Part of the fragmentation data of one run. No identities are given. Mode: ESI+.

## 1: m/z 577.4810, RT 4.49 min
177.084 (51)
188.924 (28)
195.038 (25)
221.076 (32)
269.115 (30)
283.156 (44)
295.147 (39)
313.007 (40)
327.019 (34)
383.067 (28)
427.273 (60)
471.077 (34)
489.157 (100)
529.957 (41)
533.262 (94)
539.118 (26)
542.074 (36)
543.897 (36)
546.430 (36)
552.035 (33)
555.773 (26)
557.765 (28)
558.088 (45)
558.275 (28)
559.047 (69)
559.927 (55)
561.033 (78)
568.147 (48)

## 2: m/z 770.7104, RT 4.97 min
355.143 (4)
357.121 (9)
435.123 (10)
436.126 (4)
441.118 (6)
473.230 (2)
487.012 (2)
490.052 (5)
491.235 (3)
559.112 (2)
643.741 (3)
665.245 (4)
703.091 (3)
708.342 (3)
722.468 (3)
732.883 (2)
733.990 (4)
734.372 (5)
735.150 (6)
741.836 (3)
750.214 (6)
750.654 (2)
751.734 (2)
752.224 (6)
752.527 (3)
752.936 (6)
753.342 (100)
754.347 (22)

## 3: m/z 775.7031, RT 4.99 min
386.073 (34)
428.048 (60)
457.150 (41)
459.092 (42)
469.080 (38)
472.050 (42)
494.084 (40)
602.428 (38)
657.190 (35)
674.894 (46)
682.835 (33)
697.291 (37)
709.080 (67)
710.918 (71)
716.775 (33)
717.160 (55)
718.237 (53)
733.522 (36)
737.956 (70)
738.196 (41)
738.941 (41)
739.975 (56)
740.259 (51)
756.003 (95)
756.362 (76)
757.021 (100)
758.023 (44)
758.256 (42)

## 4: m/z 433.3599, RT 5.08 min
167.143 (3)
195.070 (43)
196.100 (7)
202.874 (6)
223.105 (100)
224.144 (9)
251.053 (40)
251.309 (9)
252.028 (7)
252.190 (2)
253.082 (3)
269.081 (3)
273.062 (2)
295.041 (3)
316.252 (3)
320.935 (4)
321.154 (2)
336.078 (3)
345.050 (3)
356.955 (3)
369.096 (2)
381.107 (5)
389.117 (4)
397.161 (19)
414.194 (9)
415.122 (44)
416.072 (6)
417.049 (7)

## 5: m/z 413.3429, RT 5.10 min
222.844 (9)
227.813 (6)
238.993 (7)
259.111 (6)
271.079 (6)
273.019 (5)
275.068 (12)
287.087 (5)
289.098 (7)
299.100 (11)
317.108 (27)
318.039 (8)
335.087 (18)
337.144 (7)
349.060 (8)
351.060 (7)
352.328 (8)
353.051 (9)
355.192 (5)
359.104 (8)
367.172 (10)
377.141 (32)
378.093 (5)
393.117 (5)
394.165 (20)
395.121 (100)
396.157 (22)
397.094 (5)

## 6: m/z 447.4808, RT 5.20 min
181.122 (4)
209.116 (29)
210.138 (6)
237.104 (100)
238.135 (12)
265.091 (26)
266.101 (5)
283.079 (3)
393.112 (3)
411.150 (9)
413.055 (2)
428.896 (3)
429.153 (20)
430.185 (6)
431.065 (2)

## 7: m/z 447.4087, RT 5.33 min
181.087 (3)
209.162 (25)
210.142 (4)
237.131 (100)
238.107 (11)
243.007 (2)
264.766 (2)
265.044 (18)
266.126 (8)
283.048 (3)
289.174 (5)
328.122 (3)
372.101 (3)
389.014 (3)
395.121 (4)
397.180 (3)
400.001 (3)
401.054 (2)
403.090 (6)
411.156 (18)
413.204 (4)
416.258 (3)
417.039 (3)
428.088 (6)
428.282 (2)
429.194 (30)
430.228 (13)
431.071 (5)

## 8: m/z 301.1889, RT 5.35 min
173.110 (6)
185.053 (4)
199.067 (15)
213.096 (7)
215.095 (5)
217.077 (22)
223.104 (5)
227.085 (4)
228.022 (4)
229.102 (5)
237.143 (6)
239.107 (23)
240.065 (7)
241.065 (38)
241.990 (4)
254.970 (9)
257.169 (14)
258.113 (8)
259.053 (100)
260.207 (13)
265.083 (15)
271.048 (7)
273.085 (9)
281.044 (27)
281.257 (5)
282.076 (8)
283.052 (93)
284.072 (8)

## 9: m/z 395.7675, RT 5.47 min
225.022 (11)
242.063 (10)
243.053 (16)
254.062 (13)
269.118 (21)
271.060 (12)
281.116 (21)
299.050 (14)
307.223 (11)
310.111 (14)
317.120 (43)
323.241 (10)
331.149 (19)
333.149 (22)
335.128 (72)
336.072 (13)
337.070 (14)
347.977 (21)
349.092 (33)
351.099 (27)
353.116 (15)
354.120 (12)
359.111 (24)
367.079 (13)
376.111 (32)
377.159 (100)
378.211 (34)
379.086 (47)

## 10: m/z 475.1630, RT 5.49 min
195.134 (62)
196.062 (6)
223.116 (100)
224.088 (14)
251.082 (49)
252.099 (7)
257.180 (2)
269.106 (3)
287.090 (3)
299.086 (3)
301.150 (3)
333.136 (3)
357.089 (4)
386.036 (3)
411.114 (4)
413.112 (3)
415.103 (8)
417.116 (5)
430.013 (3)
431.806 (2)
437.191 (5)
439.147 (42)
440.125 (9)
441.046 (4)
455.119 (20)
456.203 (10)
457.144 (91)
458.146 (14)

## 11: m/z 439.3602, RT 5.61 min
295.085 (23)
312.080 (8)
313.198 (10)
337.093 (8)
339.075 (9)
341.021 (6)
345.105 (7)
353.057 (11)
355.099 (6)
359.105 (19)
363.022 (18)
364.043 (5)
377.152 (26)
378.079 (11)
379.129 (7)
381.176 (48)
382.104 (10)
395.114 (35)
396.141 (11)
403.161 (26)
404.079 (6)
405.141 (5)
409.129 (7)
411.099 (6)
420.059 (13)
421.145 (100)
422.104 (24)
423.173 (18)

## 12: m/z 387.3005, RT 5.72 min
269.060 (6)
281.138 (3)
285.084 (8)
286.087 (2)
287.069 (9)
301.101 (2)
309.105 (9)
311.046 (2)
327.119 (14)
328.109 (4)
329.027 (15)
330.044 (3)
333.090 (3)
341.141 (3)
345.119 (6)
351.135 (12)
352.080 (3)
367.130 (3)
368.275 (4)
369.130 (100)
370.146 (15)

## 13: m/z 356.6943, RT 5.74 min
121.103 (4)
203.096 (3)
207.165 (4)
223.135 (6)
225.096 (12)
229.118 (4)
239.033 (4)
251.096 (3)
253.117 (5)
255.058 (4)
263.080 (5)
269.094 (9)
277.100 (4)
279.164 (4)
295.163 (13)
301.020 (4)
309.148 (3)
310.995 (3)
313.066 (8)
319.167 (11)
320.102 (4)
323.115 (4)
327.051 (5)
335.119 (3)
337.106 (100)
338.069 (15)
339.112 (18)
355.142 (4)

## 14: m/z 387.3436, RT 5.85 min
236.096 (5)
238.075 (6)
255.070 (5)
256.095 (4)
267.088 (5)
269.024 (4)
270.116 (4)
271.054 (7)
272.034 (4)
283.026 (6)
285.092 (7)
287.117 (11)
308.160 (11)
309.094 (11)
326.036 (4)
327.164 (15)
329.083 (15)
333.148 (4)
340.190 (5)
342.050 (8)
345.010 (10)
350.123 (4)
351.100 (23)
367.150 (4)
368.211 (22)
369.128 (100)
370.155 (7)
371.101 (8)

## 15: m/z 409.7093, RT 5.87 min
239.122 (16)
241.156 (22)
269.155 (38)
271.107 (23)
281.110 (16)
283.033 (23)
291.054 (20)
295.141 (15)
299.073 (15)
305.080 (16)
308.974 (23)
313.062 (19)
323.176 (14)
329.151 (14)
333.132 (16)
335.079 (16)
336.959 (19)
349.109 (35)
350.136 (16)
351.152 (48)
363.172 (15)
365.064 (30)
367.117 (21)
373.107 (36)
390.187 (57)
391.096 (84)
392.189 (30)
393.177 (100)

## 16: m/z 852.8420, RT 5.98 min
398.312 (21)
399.303 (5)
439.116 (4)
706.404 (100)
707.408 (44)
708.407 (8)
832.921 (3)

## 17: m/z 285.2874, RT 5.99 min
170.147 (8)
171.056 (7)
181.022 (6)
183.147 (9)
190.021 (9)
195.053 (8)
196.115 (8)
207.994 (7)
209.183 (6)
210.085 (7)
211.109 (6)
212.803 (10)
213.167 (9)
224.929 (15)
225.084 (5)
227.161 (34)
237.132 (7)
239.021 (6)
241.074 (12)
243.184 (14)
244.201 (13)
247.083 (7)
253.022 (8)
255.255 (13)
257.178 (11)
265.054 (30)
266.183 (49)
267.061 (100)

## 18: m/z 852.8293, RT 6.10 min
398.301 (21)
399.337 (6)
419.182 (7)
420.131 (6)
423.162 (42)
424.173 (4)
435.109 (17)
436.081 (4)
437.183 (9)
439.214 (9)
451.150 (42)
452.147 (18)
453.079 (21)
453.240 (4)
454.150 (5)
455.189 (5)
669.016 (4)
706.383 (100)
706.662 (7)
707.388 (43)
708.379 (9)
803.990 (5)
815.176 (4)
821.022 (6)
831.939 (4)
832.341 (4)
834.215 (8)
850.390 (6)

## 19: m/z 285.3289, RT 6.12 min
119.022 (3)
195.141 (5)
196.935 (3)
197.122 (5)
209.129 (24)
210.129 (7)
211.165 (4)
213.104 (6)
223.133 (21)
224.120 (12)
225.075 (21)
226.094 (12)
227.080 (98)
228.148 (20)
229.127 (3)
237.119 (56)
238.118 (22)
239.078 (13)
240.100 (6)
241.100 (24)
242.085 (7)
247.103 (5)
248.192 (3)
255.046 (11)
256.113 (5)
265.091 (100)
266.136 (32)
267.077 (13)

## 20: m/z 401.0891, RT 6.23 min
213.147 (10)
223.099 (13)
243.067 (9)
253.206 (13)
255.059 (10)
271.139 (9)
279.134 (12)
293.143 (9)
297.135 (22)
299.150 (12)
301.119 (11)
309.171 (9)
315.102 (9)
321.124 (10)
325.197 (17)
335.317 (11)
337.180 (9)
339.127 (18)
341.148 (10)
347.167 (17)
348.229 (9)
355.168 (14)
363.166 (9)
365.189 (52)
381.117 (85)
382.134 (36)
383.190 (100)
384.159 (19)

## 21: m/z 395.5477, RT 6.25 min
269.075 (7)
273.130 (11)
275.130 (8)
279.133 (8)
291.083 (9)
299.048 (8)
301.096 (18)
303.068 (7)
307.147 (16)
309.106 (9)
315.089 (10)
317.169 (20)
319.109 (8)
331.124 (13)
333.148 (9)
334.087 (6)
335.094 (26)
337.113 (10)
337.974 (6)
349.156 (38)
350.195 (9)
353.138 (8)
359.142 (23)
367.142 (14)
376.166 (12)
377.123 (100)
378.144 (19)
379.103 (11)

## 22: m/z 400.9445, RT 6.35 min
217.082 (5)
229.141 (10)
257.066 (6)
259.164 (6)
261.098 (7)
283.185 (7)
289.123 (7)
295.110 (7)
297.079 (10)
303.124 (8)
305.159 (5)
307.193 (7)
321.167 (5)
323.242 (9)
337.175 (7)
339.185 (6)
347.219 (6)
353.230 (16)
355.224 (7)
363.190 (33)
364.199 (8)
365.204 (41)
366.171 (8)
371.228 (5)
381.181 (56)
382.158 (13)
383.195 (100)
384.209 (14)

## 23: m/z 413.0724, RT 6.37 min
227.086 (5)
242.110 (9)
243.058 (9)
257.106 (4)
260.154 (6)
281.056 (9)
288.091 (4)
297.084 (4)
305.151 (4)
307.183 (5)
315.189 (5)
333.108 (5)
335.173 (12)
339.193 (4)
349.142 (7)
351.198 (5)
352.172 (5)
353.143 (15)
367.134 (18)
368.171 (4)
369.139 (94)
370.123 (14)
375.144 (8)
377.115 (23)
393.114 (58)
394.103 (20)
395.147 (100)
396.124 (27)

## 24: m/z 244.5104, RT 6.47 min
173.102 (3)
197.131 (4)
199.035 (8)
201.133 (13)
209.109 (3)
215.100 (100)
216.079 (10)
225.075 (24)
226.053 (6)
227.133 (8)

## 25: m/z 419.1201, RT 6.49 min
197.119 (6)
245.143 (12)
289.112 (8)
291.053 (7)
292.902 (8)
295.142 (6)
313.061 (6)
317.161 (8)
323.056 (7)
335.214 (7)
353.182 (7)
354.151 (6)
355.201 (9)
359.100 (8)
363.144 (10)
365.222 (17)
371.142 (11)
373.173 (6)
377.115 (7)
381.119 (23)
382.142 (13)
383.192 (43)
389.150 (11)
391.135 (10)
399.173 (100)
400.184 (23)
401.184 (87)
402.138 (20)

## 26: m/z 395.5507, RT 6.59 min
241.085 (9)
243.111 (25)
251.042 (14)
267.114 (8)
283.138 (12)
285.103 (12)
289.171 (10)
291.146 (19)
293.180 (15)
301.122 (22)
307.106 (8)
309.138 (14)
311.175 (22)
317.110 (11)
319.123 (28)
331.147 (25)
333.146 (9)
335.166 (16)
337.142 (26)
338.233 (8)
341.176 (8)
349.159 (34)
351.160 (11)
353.167 (15)
359.148 (13)
377.164 (100)
378.181 (25)
379.078 (22)

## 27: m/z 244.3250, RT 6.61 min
157.120 (2)
173.111 (9)
197.105 (13)
199.043 (5)
201.108 (8)
215.110 (100)
216.108 (13)
224.088 (2)
225.110 (31)
226.079 (5)
227.183 (2)

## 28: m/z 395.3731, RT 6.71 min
201.116 (8)
225.107 (10)
241.108 (11)
243.079 (20)
263.109 (8)
289.124 (6)
291.137 (9)
301.130 (10)
305.121 (7)
309.101 (10)
315.127 (7)
317.208 (6)
319.088 (16)
331.196 (31)
333.141 (12)
334.120 (7)
335.175 (20)
336.158 (7)
337.163 (37)
349.199 (19)
350.174 (7)
351.138 (7)
353.198 (11)
359.173 (24)
360.132 (6)
367.203 (9)
377.159 (100)
378.109 (18)

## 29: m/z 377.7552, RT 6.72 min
225.046 (4)
241.124 (8)
255.101 (4)
263.132 (5)
265.075 (4)
275.115 (4)
279.212 (5)
283.155 (8)
289.203 (7)
291.126 (5)
299.096 (6)
300.096 (4)
303.166 (4)
313.218 (5)
315.170 (5)
317.146 (17)
319.138 (22)
331.174 (71)
332.182 (22)
333.121 (14)
335.142 (7)
341.168 (23)
343.083 (5)
349.150 (10)
358.100 (6)
359.134 (100)
360.175 (20)
361.123 (6)

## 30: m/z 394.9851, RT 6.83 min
237.051 (17)
265.083 (21)
289.081 (16)
291.084 (14)
293.083 (46)
297.133 (25)
307.077 (27)
309.153 (20)
317.122 (24)
319.173 (14)
331.135 (28)
333.062 (16)
334.059 (15)
335.155 (31)
336.109 (15)
337.158 (31)
347.111 (21)
349.150 (42)
350.126 (16)
351.208 (16)
359.113 (23)
365.103 (16)
367.138 (21)
375.159 (72)
376.115 (19)
377.117 (95)
378.108 (100)
379.085 (24)

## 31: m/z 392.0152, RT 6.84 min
251.137 (2)
253.102 (2)
265.018 (4)
277.129 (2)
289.116 (3)
291.137 (3)
292.082 (2)
293.092 (17)
305.170 (3)
307.113 (4)
315.054 (2)
321.112 (4)
333.100 (8)
334.103 (2)
335.046 (6)
347.089 (5)
357.089 (3)
363.218 (3)
365.037 (3)
373.136 (9)
375.145 (13)
376.087 (100)
377.088 (31)
378.095 (19)

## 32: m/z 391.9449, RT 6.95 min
237.105 (14)
265.045 (17)
289.103 (6)
293.042 (65)
303.078 (6)
307.090 (14)
319.111 (7)
327.137 (8)
329.122 (19)
331.109 (44)
332.132 (11)
333.142 (13)
335.072 (15)
344.202 (6)
345.135 (21)
346.100 (11)
347.128 (9)
349.168 (19)
354.287 (7)
355.130 (14)
363.114 (14)
372.248 (7)
373.136 (100)
374.124 (15)
375.088 (15)
376.072 (89)
377.087 (17)
378.075 (60)

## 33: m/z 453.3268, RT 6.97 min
267.113 (2)
285.124 (27)
286.151 (5)
295.134 (4)
302.119 (6)
311.108 (6)
336.146 (2)
337.120 (4)
353.129 (4)
355.124 (2)
356.115 (3)
373.245 (3)
377.169 (79)
378.194 (18)
379.189 (5)
391.178 (4)
395.150 (56)
396.167 (13)
407.190 (2)
409.129 (3)
410.143 (2)
417.176 (20)
418.195 (7)
433.156 (10)
434.189 (6)
435.170 (100)
436.151 (21)
437.102 (6)

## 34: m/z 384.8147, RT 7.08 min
223.125 (28)
227.122 (7)
237.049 (6)
239.077 (6)
241.098 (7)
243.044 (7)
245.139 (20)
261.143 (10)
263.108 (6)
271.110 (6)
273.105 (6)
279.145 (6)
281.135 (10)
283.120 (34)
284.088 (6)
305.180 (15)
307.171 (13)
319.206 (7)
323.170 (15)
324.202 (6)
325.130 (38)
327.168 (25)
337.177 (12)
347.160 (17)
355.222 (8)
365.167 (100)
366.153 (26)
367.208 (31)

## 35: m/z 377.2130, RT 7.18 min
175.113 (3)
227.130 (3)
239.103 (7)
241.208 (3)
259.106 (3)
263.098 (3)
265.102 (3)
273.112 (3)
279.157 (4)
283.222 (5)
289.097 (4)
299.174 (6)
301.126 (3)
305.112 (3)
313.180 (7)
315.100 (5)
316.139 (4)
317.174 (13)
319.154 (17)
331.179 (82)
332.206 (10)
333.215 (16)
335.056 (3)
341.127 (20)
349.176 (7)
357.175 (5)
359.147 (100)
360.143 (10)

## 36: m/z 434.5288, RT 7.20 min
336.247 (5)
338.285 (10)
339.276 (3)
356.246 (3)
362.262 (6)
380.281 (56)
381.279 (18)
382.274 (3)
398.267 (100)
398.742 (3)
399.256 (24)
416.274 (17)
417.263 (4)

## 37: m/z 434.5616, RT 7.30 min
267.039 (3)
284.090 (2)
305.135 (2)
326.227 (3)
335.072 (5)
336.272 (4)
337.135 (3)
338.239 (14)
353.074 (7)
356.180 (3)
362.247 (8)
368.223 (2)
375.261 (3)
380.248 (66)
381.283 (23)
389.128 (9)
391.165 (3)
392.050 (3)
397.706 (2)
398.263 (100)
398.914 (5)
399.253 (19)
403.172 (3)
415.171 (8)
416.250 (21)
416.778 (2)
417.188 (35)
418.189 (6)

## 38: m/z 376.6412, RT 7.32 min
241.038 (8)
253.101 (14)
261.109 (10)
263.079 (19)
269.016 (7)
277.086 (17)
287.171 (14)
299.116 (8)
303.060 (8)
305.018 (8)
313.224 (11)
315.090 (32)
316.102 (12)
317.104 (17)
329.187 (52)
330.134 (20)
331.143 (64)
332.177 (6)
333.100 (36)
339.174 (13)
341.150 (19)
347.122 (58)
348.060 (8)
349.090 (10)
357.117 (100)
358.124 (24)
359.169 (87)
360.025 (7)

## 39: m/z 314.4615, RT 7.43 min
109.115 (3)
124.145 (3)
128.053 (2)
135.022 (5)
137.116 (3)
151.094 (5)
156.075 (2)
173.084 (5)
233.067 (9)
250.208 (100)
250.723 (2)
251.113 (4)
251.305 (3)
252.189 (3)
268.205 (98)
269.120 (19)
296.201 (79)
297.297 (21)

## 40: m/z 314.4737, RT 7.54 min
107.031 (2)
135.104 (5)
250.217 (57)
251.211 (12)
267.259 (3)
268.251 (100)
269.241 (10)
270.273 (3)
271.053 (3)
296.214 (77)
297.182 (6)

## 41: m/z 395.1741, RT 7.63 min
169.108 (16)
221.085 (12)
237.079 (13)
239.135 (13)
243.076 (50)
255.117 (14)
263.164 (17)
277.161 (12)
279.154 (14)
281.182 (12)
289.126 (30)
291.112 (30)
293.136 (31)
305.150 (18)
307.197 (13)
317.150 (25)
319.176 (14)
331.201 (40)
333.210 (18)
335.196 (32)
347.176 (15)
349.178 (45)
350.149 (14)
357.101 (11)
359.150 (35)
375.160 (42)
377.172 (100)
378.167 (36)

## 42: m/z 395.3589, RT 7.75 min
211.128 (17)
225.089 (19)
237.170 (19)
241.140 (17)
243.081 (57)
249.094 (21)
255.092 (17)
263.151 (27)
265.166 (21)
279.187 (25)
289.084 (23)
291.121 (47)
293.190 (31)
305.131 (18)
307.175 (46)
313.168 (19)
317.129 (24)
318.168 (17)
331.180 (53)
333.217 (24)
335.121 (68)
337.128 (37)
349.152 (96)
350.080 (17)
359.144 (62)
377.164 (100)
378.175 (27)
379.173 (32)

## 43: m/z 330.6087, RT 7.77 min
241.189 (8)
242.171 (3)
259.048 (5)
259.193 (3)
261.152 (3)
266.215 (53)
267.206 (15)
268.326 (3)
275.163 (3)
284.214 (100)
285.236 (15)
294.354 (4)
303.122 (4)
311.236 (3)
312.221 (54)
313.241 (16)
314.166 (3)

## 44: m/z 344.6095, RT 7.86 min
240.197 (100)
241.209 (16)
280.263 (13)
281.284 (4)
282.202 (4)
291.177 (3)
298.264 (17)
299.079 (2)
325.125 (5)
326.236 (42)
327.196 (3)

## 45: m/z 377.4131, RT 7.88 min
225.113 (14)
239.088 (9)
241.069 (6)
249.069 (6)
255.091 (6)
261.125 (10)
273.140 (6)
275.089 (12)
283.122 (10)
287.042 (6)
289.194 (7)
291.137 (20)
299.200 (13)
303.026 (7)
313.196 (8)
315.108 (6)
317.118 (25)
318.115 (7)
319.120 (11)
331.166 (54)
332.140 (18)
333.122 (20)
334.173 (12)
335.194 (29)
341.118 (21)
349.149 (18)
359.172 (100)
360.171 (23)

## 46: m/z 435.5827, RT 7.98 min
269.060 (3)
292.094 (2)
311.033 (2)
373.160 (7)
374.184 (3)
375.187 (97)
389.184 (8)
390.150 (3)
391.173 (100)
392.166 (27)
393.203 (4)
416.218 (5)
416.768 (2)
417.153 (32)
418.177 (17)
419.178 (40)

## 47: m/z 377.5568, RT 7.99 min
201.134 (12)
225.103 (10)
239.025 (5)
249.140 (6)
261.064 (7)
266.173 (7)
275.130 (25)
277.163 (8)
289.118 (7)
291.136 (16)
303.103 (20)
304.146 (10)
305.220 (6)
313.151 (15)
315.123 (9)
316.148 (6)
317.146 (26)
319.118 (21)
331.153 (67)
332.124 (14)
333.285 (9)
335.190 (12)
341.153 (14)
349.184 (23)
358.136 (6)
359.165 (100)
360.127 (12)
361.123 (8)

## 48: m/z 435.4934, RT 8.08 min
162.065 (3)
174.056 (2)
180.076 (4)
283.108 (3)
284.157 (3)
285.025 (5)
293.108 (3)
337.135 (2)
355.164 (3)
358.090 (2)
361.122 (4)
372.164 (4)
373.168 (12)
374.264 (4)
375.225 (20)
377.107 (9)
389.144 (19)
390.176 (23)
391.173 (43)
392.234 (8)
393.196 (8)
398.258 (3)
399.185 (6)
415.196 (13)
416.189 (29)
417.174 (100)
418.151 (27)
419.195 (21)

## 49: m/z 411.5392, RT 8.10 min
215.109 (4)
217.148 (4)
227.114 (11)
241.055 (5)
255.128 (9)
259.120 (5)
263.125 (5)
271.085 (7)
291.072 (4)
293.074 (4)
299.147 (6)
305.176 (5)
307.289 (5)
309.088 (5)
331.143 (5)
333.146 (9)
335.159 (9)
347.182 (11)
349.188 (4)
351.143 (12)
353.150 (7)
365.174 (18)
367.154 (5)
375.149 (27)
376.132 (8)
392.247 (11)
393.152 (100)
394.169 (21)

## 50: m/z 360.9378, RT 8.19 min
183.111 (16)
223.114 (24)
225.158 (9)
239.117 (12)
240.122 (13)
247.127 (9)
273.108 (14)
275.191 (18)
279.147 (19)
287.039 (12)
299.192 (10)
300.208 (10)
301.112 (38)
302.175 (20)
303.118 (53)
305.137 (10)
313.115 (10)
313.311 (8)
315.190 (100)
316.209 (13)
317.156 (40)
319.142 (17)
325.156 (11)
331.171 (12)
333.166 (11)
341.191 (28)
342.231 (27)
343.166 (70)

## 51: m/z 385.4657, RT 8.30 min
149.129 (10)
159.139 (12)
161.150 (11)
163.053 (9)
185.115 (12)
199.125 (11)
201.161 (18)
203.106 (15)
213.132 (17)
215.095 (29)
217.169 (17)
221.166 (11)
229.140 (10)
231.125 (22)
233.089 (12)
241.078 (10)
255.154 (14)
259.114 (10)
263.057 (12)
267.178 (19)
297.100 (8)
321.192 (20)
337.271 (17)
339.218 (11)
349.236 (52)
350.183 (11)
367.207 (100)
368.242 (22)

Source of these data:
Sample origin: Fungi
Acquired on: amaZon X
Study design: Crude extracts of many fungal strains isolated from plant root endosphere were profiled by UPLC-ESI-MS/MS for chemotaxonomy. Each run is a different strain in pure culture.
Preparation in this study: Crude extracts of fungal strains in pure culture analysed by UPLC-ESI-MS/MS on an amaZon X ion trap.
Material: crude extract of pure fungal culture
Method: UPLC-ESI-MS/MS, amaZon X
Setting: root endosphere isolate
Dataset: Metabolomics-based chemotaxonomy of root endophytic fungi - UPLC-ESI-MS/MS dataset
Tags: Endophytes, Fungi
